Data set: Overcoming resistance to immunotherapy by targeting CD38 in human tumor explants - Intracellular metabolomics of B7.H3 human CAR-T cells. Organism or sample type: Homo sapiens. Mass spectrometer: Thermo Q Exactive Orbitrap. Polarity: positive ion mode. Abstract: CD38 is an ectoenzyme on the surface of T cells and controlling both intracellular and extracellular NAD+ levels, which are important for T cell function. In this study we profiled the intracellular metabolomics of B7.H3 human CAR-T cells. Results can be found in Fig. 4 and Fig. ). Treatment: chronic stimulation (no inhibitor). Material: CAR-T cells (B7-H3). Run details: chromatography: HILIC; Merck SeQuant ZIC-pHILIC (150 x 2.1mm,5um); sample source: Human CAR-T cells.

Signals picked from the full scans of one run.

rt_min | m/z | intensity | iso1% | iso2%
6.60 | 269.113 | 2.8e5 | - | -
6.66 | 165.103 | 5.7e5 | - | -
6.68 | 204.134 | 2.5e5 | - | -
6.68 | 255.109 | 2.4e5 | - | -
6.70 | 214.119 | 8.8e5 | 12 | -
6.72 | 177.087 | 5.2e5 | - | -
6.78 | 322.910 | 2.2e5 | - | -
6.80 | 205.104 | 1.7e6 | - | -
6.80 | 225.135 | 1.4e6 | 10 | -
6.80 | 145.072 | 8.6e5 | - | -
6.80 | 243.061 | 7.0e5 | - | -
6.80 | 152.057 | 6.3e5 | - | -
6.80 | 133.072 | 6.2e5 | - | -
6.80 | 134.081 | 3.7e5 | - | -
6.80 | 102.091 | 2.9e5 | - | -
6.82 | 146.045 | 7.2e5 | - | -
6.84 | 200.053 | 9.1e5 | - | -
6.86 | 457.143 | 3.4e5 | - | -
6.86 | 104.992 | 3.1e5 | - | -
6.86 | 249.135 | 2.6e5 | - | -
6.88 | 186.160 | 1.3e6 | - | -
6.88 | 188.056 | 7.4e5 | - | -
6.88 | 160.097 | 6.5e5 | - | -
6.88 | 148.097 | 3.6e5 | - | -
6.88 | 132.095 | 2.9e5 | - | -
6.88 | 144.928 | 2.2e5 | - | -
6.92 | 248.151 | 3.0e5 | - | -
6.92 | 206.078 | 2.4e5 | - | -
6.94 | 165.051 | 1.6e6 | 9 | 15
6.94 | 146.981 | 9.6e5 | - | -
6.94 | 181.029 | 7.1e5 | - | -
6.94 | 218.988 | 6.8e5 | - | -
6.94 | 328.160 | 6.3e5 | - | -
6.94 | 225.087 | 5.9e5 | - | -
6.94 | 170.129 | 5.4e5 | - | -
6.94 | 129.102 | 4.7e5 | - | -
6.94 | 203.139 | 4.7e5 | - | -
6.94 | 187.108 | 4.1e5 | - | -
6.94 | 157.134 | 3.1e5 | - | -
6.94 | 198.124 | 2.3e5 | - | -
6.95 | 164.092 | 7.8e5 | - | -
6.95 | 196.004 | 4.3e5 | - | -
6.95 | 211.012 | 3.9e5 | - | -
6.95 | 276.119 | 3.9e5 | - | -
6.95 | 231.124 | 3.8e5 | - | -
6.95 | 190.082 | 3.4e5 | - | -
6.97 | 236.064 | 2.6e5 | - | -
6.99 | 331.064 | 1.6e6 | - | -
6.99 | 239.107 | 7.0e5 | 21 | -
6.99 | 241.118 | 3.0e5 | - | -
6.99 | 235.081 | 2.1e5 | - | -
7.01 | 130.050 | 1.9e6 | - | -
7.01 | 280.139 | 1.8e6 | - | -
7.01 | 323.087 | 1.8e6 | 19 | -
7.01 | 201.040 | 1.6e6 | - | -
7.01 | 137.071 | 1.2e6 | - | -
7.01 | 262.129 | 9.8e5 | - | -
7.01 | 130.086 | 9.1e5 | - | -
7.01 | 300.057 | 7.2e5 | - | -
7.01 | 319.051 | 6.2e5 | - | -
7.01 | 490.193 | 5.7e5 | - | -
7.01 | 362.146 | 5.7e5 | - | -
7.01 | 273.108 | 5.0e5 | - | -
7.01 | 125.035 | 5.0e5 | - | -
7.01 | 314.135 | 4.9e5 | - | -
7.01 | 267.060 | 3.5e5 | - | -
7.01 | 242.065 | 3.4e5 | - | -
7.01 | 285.120 | 3.1e5 | - | -
7.01 | 183.029 | 2.8e5 | - | -
7.01 | 238.092 | 2.5e5 | - | -
7.01 | 361.124 | 2.5e5 | - | -
7.01 | 313.103 | 2.4e5 | - | -
7.01 | 309.119 | 2.2e5 | - | -
7.01 | 266.114 | 2.1e5 | - | -
7.03 | 289.103 | 2.0e6 | 10 | -
7.03 | 121.076 | 1.9e6 | 10 | -
7.03 | 124.063 | 1.8e6 | - | -
7.03 | 109.040 | 1.7e6 | - | -
7.03 | 317.098 | 1.7e6 | - | -
7.03 | 199.072 | 1.6e6 | - | -
7.03 | 172.024 | 1.5e6 | - | -
7.03 | 298.053 | 1.4e6 | - | -
7.03 | 296.098 | 1.4e6 | - | -
7.03 | 214.082 | 1.3e6 | - | -
7.03 | 467.181 | 1.2e6 | 19 | -
7.03 | 354.103 | 1.1e6 | - | -
7.03 | 386.120 | 1.1e6 | - | -
7.03 | 273.072 | 1.0e6 | - | -
7.03 | 222.097 | 9.9e5 | - | -
7.03 | 192.051 | 9.3e5 | - | -
7.03 | 428.142 | 9.1e5 | - | -
7.03 | 274.080 | 9.0e5 | - | -
7.03 | 284.134 | 8.8e5 | - | -
7.03 | 316.114 | 8.7e5 | - | -
7.03 | 162.076 | 8.2e5 | - | -
7.03 | 272.088 | 7.5e5 | - | -
7.03 | 224.077 | 7.2e5 | - | -
7.03 | 357.093 | 6.6e5 | - | -
7.03 | 194.066 | 6.1e5 | - | -
7.03 | 243.098 | 5.5e5 | - | -
7.03 | 174.076 | 5.5e5 | - | -
7.03 | 206.066 | 5.4e5 | - | -
7.03 | 387.104 | 5.4e5 | - | -
7.03 | 174.040 | 5.4e5 | - | -
7.03 | 312.120 | 5.2e5 | - | -
7.03 | 286.104 | 5.2e5 | - | -
7.03 | 262.092 | 5.2e5 | - | -
7.03 | 151.087 | 4.9e5 | - | -
7.03 | 297.069 | 4.8e5 | - | -
7.03 | 270.059 | 4.8e5 | - | -
7.03 | 108.068 | 4.6e5 | - | -
7.03 | 341.098 | 4.3e5 | - | -
7.03 | 113.035 | 4.3e5 | - | -
7.03 | 274.140 | 4.2e5 | - | -
7.03 | 216.087 | 3.9e5 | - | -
7.03 | 290.087 | 3.9e5 | - | -
7.03 | 271.092 | 3.7e5 | - | -
7.03 | 303.119 | 3.7e5 | - | -
7.03 | 155.045 | 3.6e5 | - | -
7.03 | 114.055 | 3.6e5 | - | -
7.03 | 339.107 | 3.5e5 | - | -
7.03 | 328.114 | 3.4e5 | - | -
7.03 | 88.039 | 3.4e5 | - | -
7.03 | 401.072 | 3.4e5 | - | -
7.03 | 296.088 | 3.3e5 | - | -
7.03 | 107.060 | 3.2e5 | - | -
7.03 | 335.108 | 3.1e5 | - | -
7.03 | 404.130 | 3.0e5 | - | -
7.03 | 160.061 | 3.0e5 | - | -
7.03 | 310.103 | 3.0e5 | - | -
7.03 | 125.108 | 2.9e5 | - | -
7.03 | 279.059 | 2.9e5 | - | -
7.03 | 268.093 | 2.8e5 | - | -
7.03 | 166.061 | 2.8e5 | - | -
7.03 | 297.108 | 2.8e5 | - | -
7.03 | 193.009 | 2.6e5 | - | -
7.03 | 356.109 | 2.6e5 | - | -
7.03 | 255.061 | 2.6e5 | - | -
7.03 | 258.074 | 2.6e5 | - | -
7.03 | 283.092 | 2.6e5 | - | -
7.03 | 331.114 | 2.5e5 | - | -
7.03 | 252.098 | 2.5e5 | - | -
7.03 | 328.103 | 2.5e5 | - | -
7.03 | 158.081 | 2.5e5 | - | -
7.03 | 267.108 | 2.5e5 | - | -
7.03 | 150.103 | 2.3e5 | - | -
7.03 | 285.058 | 2.3e5 | - | -
7.03 | 240.171 | 2.3e5 | - | -
7.03 | 299.087 | 2.3e5 | - | -
7.03 | 218.066 | 2.3e5 | - | -
7.03 | 346.124 | 2.2e5 | - | -
7.03 | 226.071 | 2.2e5 | - | -
7.03 | 329.098 | 2.1e5 | - | -
7.03 | 140.034 | 2.1e5 | - | -
7.03 | 170.045 | 2.1e5 | - | -
7.03 | 301.103 | 2.1e5 | - | -
7.03 | 272.124 | 2.1e5 | - | -
7.03 | 267.098 | 2.0e5 | - | -
7.03 | 215.055 | 2.0e5 | - | -
7.05 | 391.087 | 1.8e6 | 16 | -
7.05 | 322.103 | 1.5e6 | 21 | -
7.05 | 339.130 | 1.4e6 | 15 | -
7.05 | 230.114 | 1.4e6 | 11 | -
7.05 | 295.115 | 1.4e6 | - | -
7.05 | 195.077 | 1.3e6 | 17 | -
7.05 | 295.129 | 1.2e6 | - | -
7.05 | 259.093 | 9.6e5 | - | -
7.05 | 239.066 | 9.2e5 | - | -
7.05 | 375.103 | 8.7e5 | - | -
7.05 | 121.040 | 7.4e5 | - | -
7.05 | 126.055 | 7.0e5 | - | -
7.05 | 172.061 | 6.1e5 | - | -
7.05 | 227.067 | 6.0e5 | - | -
7.05 | 200.056 | 5.7e5 | - | -
7.05 | 414.115 | 5.5e5 | - | -
7.05 | 248.077 | 5.4e5 | - | -
7.05 | 233.066 | 4.8e5 | - | -
7.05 | 261.145 | 4.6e5 | - | -
7.05 | 244.082 | 4.6e5 | - | -
7.05 | 144.066 | 4.3e5 | - | -
7.05 | 211.072 | 4.3e5 | - | -
7.05 | 241.082 | 4.2e5 | - | -
7.05 | 258.061 | 4.0e5 | - | -
7.05 | 368.109 | 3.8e5 | - | -
7.05 | 359.109 | 3.6e5 | - | -
7.05 | 271.104 | 3.5e5 | - | -
7.05 | 165.066 | 3.4e5 | - | -
7.05 | 338.098 | 3.4e5 | - | -
7.05 | 244.129 | 3.3e5 | - | -
7.05 | 306.082 | 3.3e5 | - | -
7.05 | 298.103 | 3.2e5 | - | -
7.05 | 181.061 | 3.1e5 | - | -
7.05 | 333.093 | 3.1e5 | - | -
7.05 | 357.140 | 3.1e5 | - | -
7.05 | 231.061 | 3.0e5 | - | -
7.05 | 197.056 | 2.8e5 | - | -
7.05 | 255.103 | 2.7e5 | - | -
7.05 | 252.108 | 2.7e5 | - | -
7.05 | 272.076 | 2.5e5 | - | -
7.05 | 156.029 | 2.4e5 | - | -
